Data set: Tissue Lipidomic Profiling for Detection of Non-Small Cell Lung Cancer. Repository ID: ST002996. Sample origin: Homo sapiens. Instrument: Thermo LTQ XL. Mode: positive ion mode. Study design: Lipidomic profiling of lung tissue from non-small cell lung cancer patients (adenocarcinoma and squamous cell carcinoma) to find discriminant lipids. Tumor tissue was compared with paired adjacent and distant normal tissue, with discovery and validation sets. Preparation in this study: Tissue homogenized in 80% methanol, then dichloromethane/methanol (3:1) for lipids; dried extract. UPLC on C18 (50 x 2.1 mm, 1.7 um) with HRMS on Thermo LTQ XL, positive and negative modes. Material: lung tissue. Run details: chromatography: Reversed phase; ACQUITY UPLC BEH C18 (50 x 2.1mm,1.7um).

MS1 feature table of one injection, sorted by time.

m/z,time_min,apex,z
953.7547,15.41,9.7e5,-
954.7550,15.41,9.5e5,-
697.3352,15.41,7.6e5,-
683.6003,15.41,7.0e5,-
355.0799,15.41,6.9e5,-
889.7252,15.41,6.6e5,-
969.7277,15.41,4.9e5,-
799.6778,15.43,3.6e6,1
583.5079,15.43,1.8e6,1
773.6619,15.43,1.5e6,1
748.5428,15.43,1.3e6,-
815.6530,15.43,1.1e6,1
521.4557,15.43,1.1e6,-
495.4405,15.43,7.5e5,-
694.4952,15.43,7.1e5,-
412.3782,15.43,5.2e5,-
825.6932,15.45,8.3e6,1
867.6823,15.45,6.8e6,1
841.6670,15.45,3.8e6,1
547.4715,15.45,2.3e6,1
1143.3664,15.45,1.1e6,1
1142.3677,15.45,9.9e5,-
937.5793,15.45,9.8e5,1
890.8085,15.45,9.4e5,-
981.6052,15.45,7.6e5,-
1049.8977,15.45,7.3e5,1
854.7240,15.45,6.7e5,-
312.3624,15.45,5.7e5,-
211.1691,15.45,5.0e5,-
338.3328,15.45,4.6e5,-
251.1851,15.47,5.3e5,-
205.0859,15.47,4.9e5,-
100.0863,15.49,2.3e6,-
415.3890,15.49,8.5e5,-
100.1980,15.49,6.1e5,-
327.0779,15.49,5.5e5,-
240.2319,15.49,4.9e5,-
575.5030,15.51,7.4e6,-
1002.8313,15.51,7.2e6,1
912.8001,15.51,4.9e6,-
855.7426,15.51,3.1e6,1
881.7589,15.51,1.9e6,1
928.8285,15.51,1.2e6,-
996.8337,15.51,9.8e5,-
736.5419,15.51,9.4e5,-
218.4401,15.51,7.7e5,-
101.6433,15.51,5.0e5,-
101.6448,15.51,5.0e5,-
939.8116,15.53,7.7e6,-
218.1893,15.53,1.4e6,-
102.5304,15.53,1.3e6,-
224.6931,15.53,8.7e5,-
186.1488,15.53,8.5e5,-
100.4142,15.53,8.2e5,-
1136.9036,15.53,6.9e5,-
224.9439,15.53,6.8e5,-
922.7128,15.53,6.5e5,-
388.2536,15.53,6.5e5,-
374.3625,15.53,5.5e5,-
592.3720,15.53,4.7e5,-
101.5314,15.53,4.7e5,-
337.3292,15.53,4.4e5,-
627.5340,15.55,3.8e6,1
102.6418,15.55,9.1e5,-
257.0992,15.55,5.4e5,-
105.4207,15.55,4.9e5,-
453.3248,15.59,1.2e6,-
734.7366,15.59,5.1e5,-
102.7541,15.61,1.2e6,-
697.3343,15.61,5.5e5,-
782.7222,15.63,6.3e6,1
102.8656,15.63,1.0e6,-
723.5324,15.63,5.9e5,-
223.1175,15.63,5.1e5,-
721.6446,15.63,4.8e5,-
865.7246,15.65,2.4e6,1
965.8268,15.65,2.0e6,-
966.8461,15.65,2.0e6,1
839.7093,15.65,1.9e6,1
955.7686,15.65,1.1e6,1
555.1702,15.65,7.7e5,-
990.8331,15.65,7.7e5,1
907.7120,15.65,7.6e5,-
855.6826,15.65,7.2e5,1
954.7565,15.65,7.2e5,-
100.4143,15.65,6.5e5,-
665.5820,15.65,5.1e5,-
1054.8627,15.65,4.8e5,-
929.7551,15.67,4.7e6,1
945.7283,15.67,1.8e6,1
102.7543,15.67,1.6e6,-
891.7391,15.67,1.6e6,1
736.7527,15.67,8.1e5,-
193.1586,15.67,5.3e5,-
537.4872,15.67,5.2e5,-
162.1487,15.67,4.6e5,-
971.7417,15.69,6.1e5,-
270.2425,15.69,4.9e5,-
666.6174,15.71,7.1e6,1
1028.8455,15.71,1.2e6,1
671.5727,15.71,1.2e6,-
102.8658,15.71,1.2e6,-
690.6171,15.71,1.1e6,-
147.1167,15.71,6.7e5,-
634.5395,15.71,6.0e5,-
716.6327,15.71,5.9e5,-
161.1323,15.72,8.5e5,-
175.1480,15.72,7.9e5,-
229.1991,15.72,7.4e5,-
827.7089,15.74,6.9e6,1
843.6825,15.74,2.5e6,-
692.6329,15.74,2.0e6,1
389.3966,15.74,6.5e5,-
135.1167,15.74,4.8e5,-
488.3936,15.74,4.6e5,-
432.2801,15.74,4.4e5,-
549.4870,15.76,4.9e6,1
523.4717,15.76,3.2e6,1
801.6918,15.76,2.5e6,1
817.6660,15.76,1.2e6,1
611.5396,15.76,1.0e6,-
1051.9108,15.76,9.8e5,1
118.0653,15.76,7.9e5,-
845.6854,15.76,7.8e5,-
100.3088,15.76,6.4e5,-
278.2476,15.76,5.9e5,-
857.7577,15.78,2.5e6,-
100.0859,15.78,2.1e6,3
898.7149,15.78,9.3e5,-
212.1894,15.78,7.7e5,-
155.1065,15.78,7.4e5,-
134.0712,15.78,5.7e5,-
225.4478,15.78,5.7e5,-
100.1992,15.80,7.7e6,-
100.1971,15.80,1.6e6,-
218.6931,15.80,1.5e6,-
218.9440,15.80,9.5e5,-
263.2368,15.80,8.5e5,-
100.6382,15.80,8.0e5,-
1077.9294,15.80,6.9e5,-
502.2922,15.80,5.9e5,-
142.1225,15.80,5.8e5,-
128.0706,15.80,5.4e5,-
579.5259,15.80,5.1e5,-
101.8670,15.80,4.5e5,-
978.8314,15.82,8.2e6,1
941.8274,15.82,6.7e6,-
869.6988,15.82,6.3e6,1
1004.8468,15.82,4.8e6,1
100.3107,15.82,2.5e6,-
225.1970,15.82,7.5e5,-
327.0779,15.82,7.2e5,-
924.7319,15.82,5.8e5,-
718.6479,15.82,5.2e5,-
101.8688,15.82,5.2e5,-
102.4130,15.82,5.0e5,-
548.3452,15.84,7.4e5,-
368.3518,15.84,7.2e5,-
412.3779,15.84,6.4e5,-
195.1226,15.84,6.4e5,-
222.1335,15.84,5.3e5,-
819.7259,15.84,4.5e5,-
968.8625,15.86,2.0e6,1
787.6678,15.86,8.0e5,-
813.6849,15.86,7.3e5,-
891.7386,15.86,5.3e5,-
102.8656,15.86,4.7e5,-
921.7292,15.88,8.3e6,1
103.0896,15.88,6.8e5,-
561.5236,15.88,6.4e5,-
257.0993,15.88,5.0e5,-
100.7495,15.88,4.9e5,-
895.7573,15.90,6.5e5,-
563.5032,15.90,5.9e5,-
734.5681,15.90,4.9e5,-
1030.8615,15.92,1.0e6,1
537.4874,15.92,9.8e5,-
367.1209,15.92,5.1e5,-
631.6211,15.92,4.8e5,-
737.5447,15.92,4.8e5,-
841.7243,15.94,2.0e6,1
909.7297,15.94,7.7e5,1
857.6978,15.94,6.2e5,-
867.7395,15.96,2.2e6,1
893.7556,15.96,1.9e6,-
940.8291,15.96,1.7e6,-
957.7854,15.96,1.1e6,1
966.8364,15.96,1.1e6,-
883.7132,15.96,8.5e5,1
908.8044,15.96,8.3e5,-
992.8502,15.96,5.2e5,-
505.4208,15.96,5.1e5,-
122.1258,15.98,4.4e6,-
931.7700,15.98,3.4e6,1
947.7449,15.98,1.5e6,1
723.5319,15.98,7.6e5,-
629.5478,15.98,4.8e5,-
685.4346,15.98,4.7e5,-
626.5221,15.98,4.6e5,-
882.7903,16.00,1.2e6,-
102.9783,16.00,1.0e6,-
856.7754,16.00,8.0e5,-
494.3295,16.00,6.8e5,-
100.3105,16.01,3.0e6,-
886.8568,16.01,7.6e5,1
163.0977,16.01,4.4e5,-
100.5340,16.03,9.6e5,-
416.2145,16.03,4.8e5,-
980.8468,16.05,5.5e6,-
954.8368,16.05,3.6e6,-
199.1804,16.05,4.6e5,-
603.5342,16.07,8.2e6,1
100.3117,16.07,7.5e6,-
871.7135,16.07,5.9e6,1
100.4232,16.07,4.8e6,-
219.1971,16.07,8.0e5,-
291.2722,16.07,5.2e5,-
219.4479,16.07,4.7e5,-
860.8401,16.07,4.7e5,-
912.8726,16.07,4.5e5,-
892.8299,16.09,6.5e6,-
923.7449,16.09,6.4e6,1
944.8619,16.09,6.3e6,1
1006.8627,16.09,3.1e6,1
100.5346,16.09,1.6e6,-
100.4214,16.09,1.0e6,-
884.8044,16.09,8.1e5,-
103.2018,16.09,7.2e5,-
592.3715,16.09,5.7e5,-
293.1705,16.09,5.3e5,-
412.3781,16.09,5.2e5,-
388.2537,16.09,5.2e5,-
866.8147,16.11,5.2e6,1
981.8509,16.11,3.3e6,-
955.8410,16.11,2.4e6,1
970.8791,16.11,1.5e6,1
858.7887,16.11,1.1e6,-
877.8416,16.11,9.3e5,-
100.8620,16.11,5.7e5,-
103.3136,16.11,5.2e5,-
920.7189,16.11,5.1e5,-
135.1167,16.11,4.6e5,-
845.6986,16.13,4.6e6,1
832.7740,16.13,6.9e5,-
338.3331,16.13,4.8e5,-
101.0965,16.15,1.2e6,-
502.2925,16.15,1.1e6,-
949.7562,16.15,8.9e5,-
444.4064,16.15,7.7e5,-
172.1695,16.15,4.8e5,-
136.0869,16.15,4.5e5,-
634.5398,16.15,4.5e5,-
933.7862,16.17,1.7e6,1
100.8623,16.17,4.9e5,-
901.7268,16.17,4.6e5,-
868.8225,16.19,9.1e5,-
976.8203,16.19,6.0e5,-
561.5240,16.19,6.0e5,-
445.3673,16.19,4.7e5,-
838.7848,16.21,7.9e6,1
869.7559,16.21,1.4e6,-
834.7889,16.21,1.4e6,1
911.7439,16.21,5.0e5,-
843.7396,16.23,1.2e6,-
895.7688,16.23,1.1e6,-
860.8050,16.23,9.7e5,1
628.3750,16.23,4.4e5,-
272.2582,16.25,5.0e5,-
100.6463,16.30,7.2e5,-
100.5356,16.32,1.6e6,-
936.8050,16.32,1.0e6,-
972.8931,16.32,7.7e5,1
888.8721,16.32,5.6e5,1
634.5405,16.32,4.9e5,-
930.8472,16.34,8.1e6,1
909.7866,16.34,7.4e6,1
883.7705,16.34,6.4e6,1
899.7424,16.34,2.7e6,1
946.8769,16.34,2.6e6,1
605.5500,16.34,1.9e6,1
1008.8782,16.34,1.8e6,1
920.8623,16.36,3.2e6,1
925.7597,16.36,2.6e6,1
982.8620,16.36,2.0e6,1
873.7290,16.38,5.8e6,1
894.8480,16.38,4.7e6,1
579.5345,16.38,4.2e6,1
893.8299,16.38,3.9e6,-
956.8498,16.38,3.5e6,1
121.1244,16.38,1.2e6,-
935.8022,16.40,1.4e6,-
948.8869,16.40,5.2e5,-
862.8191,16.44,7.3e5,1
563.5394,16.44,5.6e5,-
836.8049,16.46,1.1e6,1
810.7894,16.46,6.0e5,1
841.7607,16.46,5.1e5,-
537.5230,16.48,6.4e5,-
932.8628,16.59,2.3e6,1
958.8808,16.59,9.7e5,1
938.8213,16.59,5.2e5,-
907.8498,16.61,3.2e6,-
911.8016,16.61,1.4e6,1
901.7599,16.63,3.1e6,1
922.8795,16.63,2.3e6,1
984.8792,16.63,2.0e6,1
607.5656,16.63,1.1e6,1
948.8943,16.63,5.9e5,1
927.7732,16.63,5.6e5,-
921.8607,16.65,1.9e6,-
937.8173,16.65,5.3e5,-
913.8187,16.87,2.4e6,1
934.8784,16.87,1.2e6,1
929.7915,16.87,1.0e6,1
960.8940,16.87,6.7e5,1
1012.9116,16.87,6.1e5,1
1003.0156,16.87,6.0e5,1
951.9132,16.88,5.1e5,-
948.8941,17.00,6.2e5,1
936.8945,17.10,1.4e6,1
962.9098,17.10,7.5e5,1
121.1187,17.16,4.9e5,-
950.9106,17.19,8.6e5,1
121.1179,17.23,5.0e5,-
964.9251,17.31,5.1e5,1
121.1181,17.39,5.3e5,-
121.1182,17.66,5.7e5,-
121.1188,17.87,5.7e5,-
